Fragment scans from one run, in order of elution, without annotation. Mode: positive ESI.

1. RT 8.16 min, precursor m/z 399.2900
BIG PEAKS (20-100%): 135.0429,153.0545. MID-SIZE PEAKS (5-20%): 99.0041,103.9520,106.0711,109.0628,119.0849,123.0805,125.0585,126.0672,136.1120,137.0607,137.0996,143.0822,154.0615,155.0599,181.1612,183.0978,249.1789,257.0768,279.1644,331.2747,363.3168,370.2159,385.2806,397.2818,397.3217,399.2889.

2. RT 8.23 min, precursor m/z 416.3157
BIG PEAKS (20-100%): 112.0463,123.0397,125.0590,126.0683,135.0460,153.0536,154.0592,171.0673,306.1580,311.9700,359.1935,359.2538. MID-SIZE PEAKS (5-20%): 79.9573,91.0567,99.9849,141.0918,164.1031,167.0122,172.0688,178.0909,182.9901,210.1133,239.0634,304.2319,308.1989,326.1219,345.2760,346.2530.

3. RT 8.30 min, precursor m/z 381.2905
BIG PEAKS (20-100%): 98.9886,109.0643,115.0814,123.1148,135.1091,142.1529,145.1011,151.1176,153.1256,155.0077,163.1458,181.1559,196.1083,205.0898,210.1794,220.1607,239.0696,242.2870,263.1688,269.1335,270.3266,279.1545,310.3076,317.1627,321.1557,321.2092,325.9962,343.2030.

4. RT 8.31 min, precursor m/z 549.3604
BIG PEAKS (20-100%): 109.0996,130.0243,147.1147,207.0632,225.0714,235.1327,258.1476,260.0943,260.1521,276.1551,293.2891,297.6992,319.1899,328.9243,336.2235,351.2262,381.2185,393.2421,437.2122,439.2545,447.2936,448.1401,463.2653,481.7730,489.3149,546.2322,547.3264,547.3664.

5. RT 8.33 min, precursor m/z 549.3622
BIG PEAKS (20-100%): 187.0948,195.0981,209.1250,236.1554,237.1474,239.2054,253.1252,258.1508,265.0663,276.1536,277.1665,282.8717,318.2381,333.2852,360.2321,364.1791,377.1927,378.2221,392.2487,393.1321,419.2108,435.2160,437.2102,489.3154,490.3271,515.4162,547.3061,547.3974.

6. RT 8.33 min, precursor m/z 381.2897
BIG PEAKS (20-100%): 94.9163,98.9851,100.0806,109.1022,113.9740,115.0752,123.1164,132.1277,148.0870,149.1303,155.0139,158.1857,159.1114,212.2363,227.1437,233.0672,242.2781,243.0408,253.0746,259.2127,267.1686,286.2628,299.8877,304.1595,313.2021,345.1915,345.2211,379.2845.

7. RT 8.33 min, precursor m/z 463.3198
BIG PEAKS (20-100%): 95.0851,107.0823,109.1019,122.1056,133.0880,135.0040,140.9990,174.0926,175.0629,185.1182,195.1426,215.0232,252.1508,281.1470,281.1771,305.2122,306.1099,349.8405,351.1796,351.2249,354.1796,364.2513,387.3564,419.1813,443.3496,445.2961,461.3284,461.3566.

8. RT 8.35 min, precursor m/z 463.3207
BIG PEAKS (20-100%): 122.0924,123.0786,125.0905,135.0445,137.0782,163.1460,166.0442,180.1128,189.8847,208.9954,219.1285,237.1423,251.1152,300.2393,306.0680,337.1624,337.7584,351.1758,352.1908,363.1846,363.2225,373.3564,381.2578,389.2545,443.3438,448.3766,461.3305,461.3578.

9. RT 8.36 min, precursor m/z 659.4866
BIG PEAKS (20-100%): 107.9904,108.0855,136.0641,157.1004,177.1211,186.1235,190.1151,215.1513,254.1363,273.1057,273.1847,275.1271,291.2185,375.2271,389.2494,408.2148,418.2974,477.7541,485.7484,490.8061,505.3316,512.7806,521.8115,531.6874,657.3763,657.3945,657.4602,659.4931.

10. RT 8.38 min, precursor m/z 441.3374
BIG PEAKS (20-100%): 109.0629,115.0752,123.0841,123.1194,125.0601,137.0598,147.1174,153.0530,165.0916,170.8306,181.0508,189.0903,195.0954,195.1399,201.1577,257.0639,263.0304,267.1166,275.1193,313.2015,315.2379,362.2561,371.2552,373.2520,395.2240. MID-SIZE PEAKS (5-20%): 109.0785,180.1022,221.1870.

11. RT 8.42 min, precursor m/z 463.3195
BIG PEAKS (20-100%): 98.9804,109.1049,124.9346,133.0741,133.9894,163.0671,175.1523,189.1283,197.0265,200.0496,219.0370,235.1286,239.0605,250.1558,253.1756,292.0906,293.1658,294.3140,343.1912,349.2400,351.1783,364.2623,389.2477,390.2365,416.2934,443.3414,461.3460,461.4508.

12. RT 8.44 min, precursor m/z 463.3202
BIG PEAKS (20-100%): 127.1085,135.1160,155.0724,165.1193,190.1214,191.1052,199.1749,232.1348,233.0747,234.1406,237.1408,240.1571,250.1412,263.1234,265.1840,333.1700,351.1782,351.2223,431.3273,443.3498,461.3270,461.3560. MID-SIZE PEAKS (5-20%): 143.0846,301.7996,319.2181,364.0683,437.2021,439.3063.

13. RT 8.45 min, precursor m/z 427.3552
BIG PEAKS (20-100%): 166.1192,176.1062,189.1583,222.1102,318.1671. MID-SIZE PEAKS (5-20%): 97.1003,119.0826,123.0419,123.1153,127.1063,133.0992,140.1382,148.1132,158.0934,167.1039,168.1061,178.1121,194.1168,195.1168,195.1450,232.1530,244.0886,245.1019,295.1530,295.1974,319.1781,349.2147,408.3991.

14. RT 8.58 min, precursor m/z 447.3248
BIG PEAKS (20-100%): 59.0118,113.0324,123.0397,149.1325,151.0784,173.9951,195.0645,202.1013,203.1155,236.1734,277.1330,277.1794,291.1626,308.7512,320.1115,327.0391,332.1701,334.2048,351.2299,373.3050,385.3058,387.3171,389.2540,415.2808,429.3103,445.2574,445.2865,445.3305.

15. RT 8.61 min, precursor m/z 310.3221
BIG PEAKS (20-100%): 95.0869,97.0984,100.0786,105.0692,107.0838,109.1059,111.0827,111.1150,117.0542,121.0998,123.1171,124.0885,135.0467,135.1171,139.1153,142.1221,146.0690,190.9832,210.0988,213.1011,220.0692,222.0950,227.0865,228.1255,235.0981,244.0998,245.0959,283.1393.

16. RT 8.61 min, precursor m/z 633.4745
BIG PEAKS (20-100%): 80.9195,95.0442,149.1274,155.0106,156.0805,187.1456,226.9499,265.0741,266.1511,295.1909,316.1513,327.2229,337.2134,337.2426,342.2134,359.2503,375.2615,389.3210,404.3031,427.2594,431.7885,498.2637,520.3029,554.4045,575.3627,576.3893,630.4070,631.4659.

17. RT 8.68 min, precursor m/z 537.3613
BIG PEAKS (20-100%): 123.1193,191.1029,195.0639,211.0581,213.0754,221.0743,236.1305,254.1401,269.1304,421.2577,423.1981,423.3470,425.2158,477.3195,535.2452,535.3252. MID-SIZE PEAKS (5-20%): 95.0850,104.1125,147.1181,208.1301,267.1261,299.1985,304.2009,308.1048,428.7417,432.2974,475.3467,478.3117.

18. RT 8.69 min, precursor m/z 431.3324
BIG PEAKS (20-100%): 123.0420,137.1294,139.0379,149.0694,149.1448,157.0867,158.9682,165.0965,193.1153,245.1084,277.1829,278.1115,289.2031,291.2409,291.2851,294.8661,297.1742,331.1772,347.2199,347.2577,350.1902,374.8029,375.2461,375.3502,394.2494,401.2623,402.1689,429.3436.

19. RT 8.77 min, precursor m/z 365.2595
BIG PEAKS (20-100%): 111.0457,119.0826,121.1045,123.1236,135.1136,142.0793,149.0211,149.0425,159.0784,175.1100,177.1253,185.0095,195.1673,209.0757,219.1783,221.0888,256.2566,270.0582,279.1594,282.1084,289.0843,305.1330,306.2208,309.1359,310.1796,319.1541,320.2253,359.2575.

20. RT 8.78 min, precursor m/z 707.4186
BIG PEAKS (20-100%): 108.0812,113.1276,115.9863,137.0547,165.0886,168.1381,169.1979,186.1238,204.1464,242.9286,267.1583,293.1731,295.1564,314.1779,328.1521,346.1626,359.3027,364.1755,365.1765,375.3239,380.1829,384.1891,398.4571,411.4657,477.2053,495.2423,704.4318,705.4350.

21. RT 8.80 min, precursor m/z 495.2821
BIG PEAKS (20-100%): 109.0975,111.0793,151.1469,153.0861,158.9613,190.0544,197.1436,205.1202,220.9379,233.1609,239.0874,259.0937,259.2827,261.1899,266.1345,292.1176,309.1814,315.2372,316.1956,331.2167,337.1619,358.3112,419.2212,425.3316,445.7667,492.4558,493.3079,493.4235.

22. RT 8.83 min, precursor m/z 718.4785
BIG PEAKS (20-100%): 124.0818,157.1341,176.0385,184.1660,186.1189,188.1087,205.7879,207.1005,211.0923,226.9605,237.1152,242.1044,279.1945,295.1134,335.2244,351.1644,358.3078,379.2665,381.2381,384.1700,385.2402,393.1919,411.1916,472.0415,656.4260,659.4308,715.4604,716.4479.

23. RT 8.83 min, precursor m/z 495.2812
BIG PEAKS (20-100%): 111.1171,123.0800,137.1387,149.1277,155.1023,158.9640,171.0100,177.0901,179.1044,189.1584,201.1264,202.9937,211.0287,220.9293,221.1144,261.0905,265.1810,284.1315,321.2058,394.2493,409.1922,427.3210,428.2926,437.2234,451.3017,492.2928,492.5225,493.3149.

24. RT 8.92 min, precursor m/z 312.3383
BIG PEAKS (20-100%): 97.0374,107.1416,110.0974,123.0814,124.9921,130.1238,159.0455,160.0486,162.9091,165.1292,166.0974,166.9887,170.0971,175.1518,179.1385,201.1343,210.9674,211.1438,216.0802,219.0865,237.0944,278.2567,310.3129. MID-SIZE PEAKS (5-20%): 97.1021.

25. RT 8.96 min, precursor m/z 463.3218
BIG PEAKS (20-100%): 351.1787,352.1794. MID-SIZE PEAKS (5-20%): 121.1022,122.9204,123.1209,141.0533,157.0517,167.0969,225.1945,239.0483,241.2747,261.9010,278.2304,279.1475,291.2233,295.1061,353.1913,407.2423,461.2570,461.3275. SMALL PEAKS (0-5%): 155.1070,193.0486,254.2657,261.1189,267.1244,311.1089,367.7190,370.7863.

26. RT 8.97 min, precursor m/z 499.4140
BIG PEAKS (20-100%): 105.0710,113.0632,117.0906,121.0672,124.0927,149.9087,151.1445,157.9632,158.9663,166.0027,177.0537,187.1106,205.7676,219.9389,223.1014,251.0893,269.1201,320.2108,358.2921,389.2574,391.2000,403.2545,412.7179,483.3900,496.2301,496.8199,497.2636,497.8275.

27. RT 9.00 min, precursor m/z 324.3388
BIG PEAKS (20-100%): 54.0375,100.0764,107.0490,109.0995,115.0749,119.0848,125.0947,135.1228,136.1102,137.0593,142.1219,162.0898,173.9924,177.1571,185.1150,186.2188,187.0399,191.1040,226.2112,255.0917,256.2533,257.2610,279.0678,305.1662.

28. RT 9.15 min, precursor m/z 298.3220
BIG PEAKS (20-100%): 107.0841,109.0980,111.0751,111.1171,117.1101,119.9792,132.9868,133.0993,135.1114,136.9895,137.0571,139.0049,145.1093,147.0519,147.1147,156.8871,163.1102,171.1114,184.0984,184.9662,189.1733,191.1454,224.1476,242.2746,265.0480.

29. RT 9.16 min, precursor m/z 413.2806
BIG PEAKS (20-100%): 301.1381,411.3448,411.4685. MID-SIZE PEAKS (5-20%): 95.0849,101.8805,121.0652,125.0614,147.1157,152.1101,155.0428,159.1149,179.0750,181.0862,189.0133,195.1201,205.1516,207.1205,232.9818,255.1237,257.1591,259.1995,325.1697,330.1563,335.2643,339.1750,371.1471,377.3384,410.4707.

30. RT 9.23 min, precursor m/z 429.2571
BIG PEAKS (20-100%): 109.1013,113.0046,135.0856,142.1217,169.0876,183.0301,195.0168,196.9868,204.9816,205.1111,222.9936,237.0085,241.0044,259.1124,271.1577,273.1212,284.0132,293.1486,313.1692,317.1035,327.1535,335.1219,353.1262,355.1453,358.0204,373.1505,426.5137,427.2375.

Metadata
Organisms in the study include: Acropora, Porites
Instrument: maXis
Method: maXis qTOF positive mode
Setting: Starbuck island
Material: coral or algae tissue disc
Transect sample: B
Extract: 70% methanol
Dataset: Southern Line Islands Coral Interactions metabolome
